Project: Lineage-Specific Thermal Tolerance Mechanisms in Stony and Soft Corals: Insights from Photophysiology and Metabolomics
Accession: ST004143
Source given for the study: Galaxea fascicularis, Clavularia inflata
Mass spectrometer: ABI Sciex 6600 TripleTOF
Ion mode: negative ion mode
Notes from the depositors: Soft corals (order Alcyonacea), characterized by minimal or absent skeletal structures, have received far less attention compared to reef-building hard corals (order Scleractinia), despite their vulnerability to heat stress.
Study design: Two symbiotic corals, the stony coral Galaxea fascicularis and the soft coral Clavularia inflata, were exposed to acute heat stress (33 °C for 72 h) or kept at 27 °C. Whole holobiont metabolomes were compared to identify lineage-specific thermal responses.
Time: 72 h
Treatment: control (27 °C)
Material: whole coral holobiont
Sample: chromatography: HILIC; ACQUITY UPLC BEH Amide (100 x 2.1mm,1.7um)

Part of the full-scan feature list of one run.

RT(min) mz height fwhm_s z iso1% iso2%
6.47 177.041 3.6e6 13 1 8 -
6.47 87.009 3.1e6 6 - - -
6.47 359.119 2.1e6 4 1 13 -
6.47 159.030 1.4e6 30 - - -
6.47 222.062 1.3e6 7 - - -
6.47 215.033 1.2e6 5 - - -
6.47 131.046 8.9e5 15 - - -
6.48 278.981 2.0e6 7 1 15 -
6.49 87.020 5.6e6 39 - - -
6.49 115.051 2.5e6 7 - - -
6.49 132.030 8.0e5 9 - - -
6.50 99.020 9.6e6 7 - - -
6.50 82.041 4.2e6 11 - - -
6.50 341.109 6.8e5 4 - - -
6.51 273.038 4.0e6 3 - - -
6.51 134.000 1.1e6 123 - - -
6.51 136.052 7.3e5 119 - - -
6.52 116.025 2.8e6 30 - - -
6.55 205.000 1.8e6 126 - - -
6.56 635.003 8.2e5 26 - - -
6.57 149.995 6.3e6 120 - - -
6.57 109.004 1.2e6 134 - - -
6.58 141.017 8.0e6 9 - - -
6.59 240.871 4.5e6 8 - - -
6.59 238.870 2.9e6 9 - - -
6.59 239.871 1.9e6 7 - - -
6.59 162.893 9.7e5 7 - - -
6.59 503.162 7.3e5 4 - - -
6.60 237.871 3.0e6 9 - - -
6.60 234.872 2.7e6 8 - - -
6.60 236.870 1.9e6 7 - - -
6.60 242.873 1.8e6 7 - - -
6.61 99.020 9.3e6 14 - - -
6.61 82.041 4.6e6 5 - - -
6.61 85.006 1.1e6 5 - - -
6.63 116.929 9.8e6 10 - - -
6.63 163.025 1.9e6 7 - - -
6.65 365.032 1.2e6 22 1 27 -
6.66 172.958 3.3e6 32 - - -
6.66 283.029 1.8e6 49 - - -
6.66 122.036 1.7e6 28 - - -
6.66 463.012 9.5e5 20 - - -
6.67 272.883 1.7e6 15 - - -
6.67 381.009 7.7e5 22 - - -
6.68 116.929 1.1e7 4 - - -
6.69 91.030 6.8e6 8 - - -
6.69 359.015 7.8e5 14 1 25 -
6.70 749.236 1.7e6 3 1 33 -
6.71 82.041 4.4e6 5 - - -
6.71 154.947 1.7e6 32 - - -
6.73 96.960 3.8e6 2 - - -
6.74 116.929 1.4e7 3 - - -
6.74 195.906 4.0e6 13 - - -
6.74 117.929 1.7e6 10 - - -
6.74 282.948 1.2e6 3 - - -
6.74 192.911 1.2e6 12 - - -
6.74 165.019 1.0e6 29 - - -
6.74 114.934 7.1e5 13 - - -
6.76 200.945 2.0e6 3 - - -
6.76 260.954 1.4e6 3 - - -
6.76 196.904 1.2e6 13 - - -
6.76 276.931 7.0e5 6 - - -
6.78 82.030 2.8e6 5 - - -
6.78 336.846 1.2e6 3 - - -
6.78 696.702 1.1e6 3 - - -
6.79 259.839 1.3e7 3 - - -
6.79 236.884 6.3e6 5 - - -
6.79 336.859 5.7e6 3 - - -
6.79 314.864 5.6e6 3 - - -
6.79 97.959 5.3e6 2 - - -
6.79 456.810 4.4e6 3 - - -
6.79 434.814 3.8e6 3 - - -
6.79 330.842 3.8e6 3 - - -
6.79 179.883 3.5e6 3 - - -
6.79 118.942 2.4e6 5 - - -
6.79 450.791 2.2e6 3 - - -
6.79 218.905 2.1e6 3 - - -
6.79 576.759 1.9e6 3 - - -
6.79 260.840 1.8e6 3 - - -
6.79 436.810 1.7e6 3 - - -
6.79 254.894 1.4e6 5 - - -
6.79 554.765 1.4e6 3 - - -
6.79 316.861 1.3e6 3 - - -
6.79 261.835 1.2e6 3 - - -
6.79 276.918 9.8e5 3 - - -
6.79 338.854 8.9e5 3 - - -
6.79 276.841 7.6e5 5 - - -
6.80 176.917 8.3e6 4 - - -
6.80 87.020 5.2e6 5 - - -
6.80 196.932 3.3e6 4 - - -
6.80 178.951 3.0e6 5 1 11 15
6.80 79.957 3.0e6 4 - - -
6.80 195.927 2.9e6 5 - - -
6.80 360.805 1.1e6 3 - - -
6.80 178.913 8.3e5 4 - - -
6.80 734.649 8.1e5 3 - - -
6.80 860.605 7.9e5 3 - - -
6.80 254.949 7.7e5 4 - - -
6.81 358.841 5.9e6 3 - - -
6.81 380.823 3.4e6 4 - - -
6.81 358.828 3.3e6 4 1 15 18
6.81 374.806 1.9e6 3 - - -
6.81 598.734 1.6e6 5 - - -
6.81 494.755 9.1e5 2 - - -
6.81 614.705 9.0e5 5 - - -
6.81 710.657 8.2e5 3 - - -
6.81 756.634 8.0e5 3 - - -
6.82 500.774 9.2e6 3 - - -
6.82 762.647 4.0e6 3 1 26 -
6.82 158.925 3.5e6 3 - - -
6.82 740.670 3.0e6 3 - - -
6.82 1002.547 2.1e6 3 - - -
6.82 784.628 2.1e6 3 1 28 -
6.82 620.719 2.0e6 4 - - -
6.82 1024.527 1.7e6 3 - - -
6.82 904.575 1.5e6 3 - - -
6.82 642.699 1.4e6 3 - - -
6.82 893.587 1.2e6 2 - - -
6.82 882.597 1.1e6 3 - - -
6.82 636.687 1.1e6 3 - - -
6.82 770.630 1.0e6 3 - - -
6.82 1046.507 9.8e5 3 - - -
6.82 751.653 9.1e5 3 - - -
6.82 78.958 8.8e5 4 - - -
6.82 980.563 8.4e5 3 - - -
6.82 923.551 8.3e5 3 - - -
6.82 110.000 8.2e5 118 - - -
6.82 792.612 7.6e5 3 - - -
6.82 926.559 7.6e5 3 - - -
6.82 721.647 7.4e5 3 - - -
6.82 639.689 6.8e5 5 - - -
6.83 522.758 3.6e6 4 - - -
6.83 320.882 2.1e6 4 - - -
6.83 175.937 1.5e6 6 - - -
6.83 781.622 1.1e6 3 - - -
6.83 912.561 9.5e5 3 - - -
6.83 159.938 9.1e5 4 - - -
6.83 915.563 8.4e5 3 - - -
6.83 800.599 6.9e5 3 - - -
6.84 260.874 1.0e7 5 - - -
6.84 91.030 7.4e6 5 - - -
6.84 316.869 3.8e6 3 - - -
6.84 298.859 3.6e6 3 - - -
6.84 249.877 8.2e5 3 - - -
6.84 544.736 7.7e5 4 - - -
6.86 99.020 9.2e6 8 - - -
6.86 252.915 5.5e6 4 - - -
6.86 282.856 2.8e6 7 - - -
6.86 223.976 2.6e6 3 - - -
6.86 115.051 2.5e6 28 - - -
6.86 566.707 6.9e5 3 - - -
6.86 271.858 6.8e5 3 - - -
6.87 342.864 2.3e6 8 1 14 15
6.88 240.871 1.6e6 12 - - -
6.88 238.871 1.3e6 9 - - -
6.88 237.871 1.3e6 5 - - -
6.88 364.859 1.1e6 8 - - -
6.88 234.872 9.7e5 7 - - -
6.88 242.873 7.6e5 6 - - -
6.88 239.871 7.1e5 8 - - -
6.89 424.867 1.2e6 11 1 22 18
6.94 85.007 1.1e6 6 - - -
6.97 333.059 5.4e6 3 1 12 -
6.98 122.036 1.4e6 4 - - -
6.99 87.020 5.4e6 8 - - -
7.01 415.146 5.2e6 3 1 17 3
7.01 177.041 1.2e6 64 - - -
7.03 87.020 5.1e6 59 - - -
7.03 236.990 7.9e5 78 - - -
7.04 99.020 9.2e6 15 - - -
7.04 112.015 3.3e6 11 - - -
7.05 122.036 1.4e6 5 - - -
7.08 112.015 3.2e6 5 - - -
7.08 300.049 7.3e5 9 - - -
7.11 116.025 2.7e6 24 - - -
7.11 134.047 6.8e5 86 - - -
7.12 141.017 5.4e6 176 - - -
7.13 91.030 7.2e6 49 - - -
7.13 90.010 1.9e6 39 - - -
7.13 122.036 1.5e6 3 - - -
7.14 85.006 1.0e6 3 - - -
7.17 82.030 2.9e6 31 1 6 -
7.18 112.015 3.0e6 4 - - -
7.19 82.041 4.5e6 10 - - -
7.22 93.009 4.8e6 34 - - -
7.22 115.051 2.4e6 18 - - -
7.27 99.020 8.8e6 3 - - -
7.29 447.035 9.3e5 72 - - -
7.32 82.041 4.5e6 13 - - -
7.33 85.006 1.0e6 3 - - -
7.34 99.020 9.0e6 7 - - -
7.34 341.109 2.2e6 4 1 15 -
7.39 365.032 1.2e6 101 - - -
7.40 113.036 1.8e6 36 - - -
7.44 116.025 2.9e6 9 - - -
7.44 100.004 1.6e6 11 - - -
7.44 122.036 1.5e6 34 - - -
7.44 299.006 1.1e6 124 - - -
7.45 98.025 2.1e6 30 - - -
7.45 168.015 9.8e5 122 - - -
7.47 82.041 4.7e6 6 - - -
7.49 116.929 1.2e7 27 - - -
7.49 99.020 9.4e6 7 - - -
7.49 124.052 1.9e6 25 - - -
7.49 381.009 6.9e5 96 - - -
7.51 116.025 2.4e6 3 - - -
7.52 115.051 2.3e6 4 - - -
7.57 82.041 4.4e6 9 - - -
7.57 112.015 3.1e6 28 - - -
7.57 116.025 2.5e6 5 - - -
7.58 99.020 8.9e6 9 - - -
7.58 100.004 1.5e6 7 - - -
7.60 109.041 1.9e6 5 - - -
7.63 93.009 4.4e6 5 - - -
7.66 109.041 1.8e6 14 - - -
7.72 93.009 4.4e6 5 - - -
7.72 90.010 1.8e6 19 - - -
7.72 89.015 1.5e6 6 - - -
7.73 95.025 1.9e6 27 - - -
7.74 82.030 2.8e6 31 - - -
7.75 115.051 2.4e6 13 - - -
7.75 113.036 1.7e6 8 - - -
7.76 116.025 2.8e6 11 - - -
7.76 75.009 1.8e6 7 - - -
7.79 82.041 4.6e6 11 - - -
7.80 106.041 5.4e6 73 - - -
7.80 115.051 2.4e6 9 - - -
7.81 99.020 9.0e6 11 - - -
7.81 114.020 1.3e6 13 - - -
7.81 85.006 9.9e5 3 - - -
7.86 116.025 2.6e6 19 - - -
7.88 99.020 9.2e6 5 - - -
7.88 93.009 4.3e6 9 - - -
7.89 82.041 4.4e6 5 - - -
7.94 122.036 1.3e6 3 - - -
7.95 93.009 4.4e6 4 - - -
7.96 82.030 2.6e6 7 - - -
7.96 98.025 2.0e6 5 - - -
7.96 90.010 1.6e6 6 - - -
7.96 523.021 6.9e5 102 - - -
7.97 99.020 8.7e6 5 - - -
7.97 122.036 1.3e6 5 - - -
8.02 82.041 4.3e6 3 - - -
8.02 85.006 8.7e5 3 - - -
8.03 99.020 8.7e6 3 - - -
8.03 112.015 3.1e6 32 - - -
8.03 115.051 2.2e6 9 - - -
8.03 98.025 2.0e6 5 - - -
8.03 113.036 1.7e6 5 - - -
8.03 109.041 1.7e6 23 - - -
8.04 283.029 2.0e6 177 - - -
8.04 301.027 7.2e5 106 - - -
8.04 360.017 6.9e5 106 - - -
8.05 93.009 3.9e6 16 - - -
8.05 202.026 2.9e6 177 - - -
8.06 82.041 4.5e6 5 - - -
8.07 606.991 7.8e5 74 - - -
8.07 344.039 7.7e5 120 - - -
8.09 203.023 3.8e6 175 - - -
8.09 359.015 3.2e6 146 - - -
8.09 82.030 2.7e6 8 - - -
8.09 374.992 1.0e6 98 - - -
8.09 441.018 9.4e5 104 - - -
8.10 124.052 1.7e6 5 - - -
8.10 90.010 1.6e6 45 - - -
8.12 186.008 6.9e5 176 - - -
8.13 343.037 2.3e6 117 - - -
8.14 115.051 2.2e6 9 - - -
8.14 122.036 1.2e6 5 - - -
8.14 218.006 1.1e6 178 1 23 -
8.14 240.871 1.0e6 11 - - -
8.14 238.870 7.5e5 10 - - -
8.15 184.010 4.6e6 178 - - -
8.15 75.009 1.9e6 10 - - -
8.15 100.004 1.8e6 37 - - -
8.16 117.929 2.2e6 13 1 8 -
8.17 99.020 8.9e6 10 - - -
8.17 114.020 1.4e6 23 - - -
8.19 192.911 2.0e6 23 - - -
8.19 196.904 2.0e6 21 - - -
8.19 174.993 1.4e6 180 - - -
8.20 195.906 6.3e6 25 1 9 4
8.20 87.020 4.1e6 5 - - -
8.20 114.934 1.1e6 17 - - -
8.21 98.025 2.1e6 9 - - -
8.22 82.030 2.6e6 14 - - -
8.22 122.036 1.2e6 9 - - -
8.24 112.015 3.0e6 9 - - -
8.25 113.036 1.8e6 20 - - -
8.25 124.052 1.7e6 15 - - -
8.27 87.020 3.7e6 9 - - -
8.27 95.025 1.6e6 37 - - -
8.33 99.020 8.5e6 5 - - -
8.33 82.041 4.6e6 11 - - -
8.33 116.025 2.1e6 6 - - -
8.37 91.030 5.2e6 17 - - -
8.37 79.030 2.8e6 4 - - -
8.37 115.051 2.3e6 9 1 8 -
8.37 75.009 2.1e6 6 - - -
8.37 114.020 1.6e6 6 - - -
8.38 112.015 2.8e6 3 - - -
8.40 124.052 1.5e6 5 - - -
8.42 116.025 2.1e6 4 - - -
8.44 82.030 2.7e6 5 - - -
8.44 113.036 1.6e6 7 - - -
8.46 99.020 8.6e6 5 - - -
8.46 75.009 2.0e6 3 - - -
8.46 100.004 1.8e6 12 - - -
8.47 112.015 3.0e6 8 - - -
8.48 114.020 1.4e6 15 - - -
8.48 96.970 1.2e6 17 - - -
8.49 87.020 3.6e6 8 1 3 -
8.52 1067.890 9.0e5 4 2 89 -
8.53 99.020 8.2e6 3 - - -
8.54 100.004 1.7e6 5 - - -
8.55 79.030 2.3e6 9 - - -
8.55 82.030 2.3e6 9 - - -
8.56 124.052 1.6e6 7 - - -
8.57 818.263 4.1e6 3 2 77 -
8.57 87.020 3.4e6 12 - - -
8.57 112.999 1.4e6 14 - - -
8.57 126.971 1.3e6 14 - - -
8.57 829.250 9.6e5 3 2 82 -
8.58 75.009 2.3e6 13 - - -
8.58 116.025 1.9e6 11 - - -
8.59 899.290 8.4e5 3 2 73 -
8.62 99.020 8.2e6 4 - - -
8.62 82.041 4.8e6 15 - - -
8.62 98.025 2.0e6 7 - - -
8.62 113.036 1.7e6 10 - - -
8.62 85.006 9.4e5 3 - - -
8.63 96.970 1.6e6 8 - - -
8.64 100.004 1.9e6 10 - - -
8.65 124.052 1.4e6 6 - - -
8.66 108.020 1.9e6 12 - - -
8.68 112.015 2.7e6 9 - - -
8.70 99.020 8.4e6 3 - - -
8.71 78.959 1.2e6 23 - - -
8.73 82.030 2.0e6 5 1 7 -
8.73 96.970 1.8e6 5 - - -
8.73 122.036 9.7e5 7 - - -
8.74 79.030 1.8e6 30 - - -
8.74 113.036 1.5e6 6 - - -
8.76 115.051 2.2e6 12 1 6 -
8.76 114.020 1.6e6 9 - - -
8.78 124.052 1.3e6 3 - - -
8.79 98.025 2.1e6 11 - - -
8.79 100.004 1.8e6 7 - - -
8.79 78.959 1.1e6 5 - - -
8.82 75.009 2.4e6 5 - - -
8.82 114.020 1.5e6 10 - - -
8.82 124.052 1.3e6 13 - - -
8.83 87.020 2.9e6 19 - - -
8.84 78.959 1.3e6 7 - - -
8.85 100.004 1.9e6 13 - - -
8.88 126.971 1.1e6 29 - - -
8.89 96.970 2.1e6 14 - - -
8.91 115.051 2.2e6 5 - - -
8.91 82.030 2.0e6 11 1 7 -
8.92 82.041 4.6e6 5 - - -
8.92 338.893 2.0e6 66 - - -
8.92 112.999 1.3e6 19 - - -
8.93 75.009 2.5e6 9 - - -
8.96 98.025 2.0e6 7 - - -
8.97 82.041 4.6e6 8 - - -
8.97 78.959 1.1e6 15 - - -
8.98 113.036 1.5e6 6 - - -
8.98 121.030 9.2e5 119 - - -
9.01 75.009 2.5e6 3 - - -
9.02 122.036 6.9e5 7 - - -
9.03 91.030 3.2e6 4 - - -
9.04 96.970 1.6e6 10 - - -
9.04 108.020 1.4e6 7 - - -
9.05 124.052 1.2e6 5 - - -
9.06 98.025 1.9e6 4 - - -
9.09 92.025 1.3e7 4 - - -
9.09 83.025 1.3e7 4 - - -
9.11 91.030 3.2e6 3 - - -
9.11 114.020 1.4e6 6 - - -
9.12 87.020 3.0e6 5 - - -
9.12 108.020 1.4e6 4 - - -
9.13 82.041 4.8e6 8 - - -
9.13 82.030 1.9e6 13 - - -
9.13 85.006 8.7e5 6 - - -
9.14 99.020 7.9e6 7 - - -
9.14 112.015 2.3e6 5 - - -
9.14 100.004 2.1e6 14 - - -
9.15 91.030 3.2e6 5 - - -
9.15 113.036 1.4e6 16 - - -
9.15 122.036 7.9e5 8 - - -
9.16 98.025 2.0e6 5 - - -
9.16 108.020 1.5e6 11 - - -
9.18 93.009 1.8e6 9 - - -
9.18 124.052 1.2e6 4 - - -
9.19 114.020 1.4e6 8 - - -
9.21 87.020 3.1e6 7 - - -
9.22 92.025 1.4e7 7 - - -
9.23 91.030 3.5e6 6 - - -
9.24 93.009 1.9e6 5 - - -
9.25 92.025 1.5e7 3 - - -
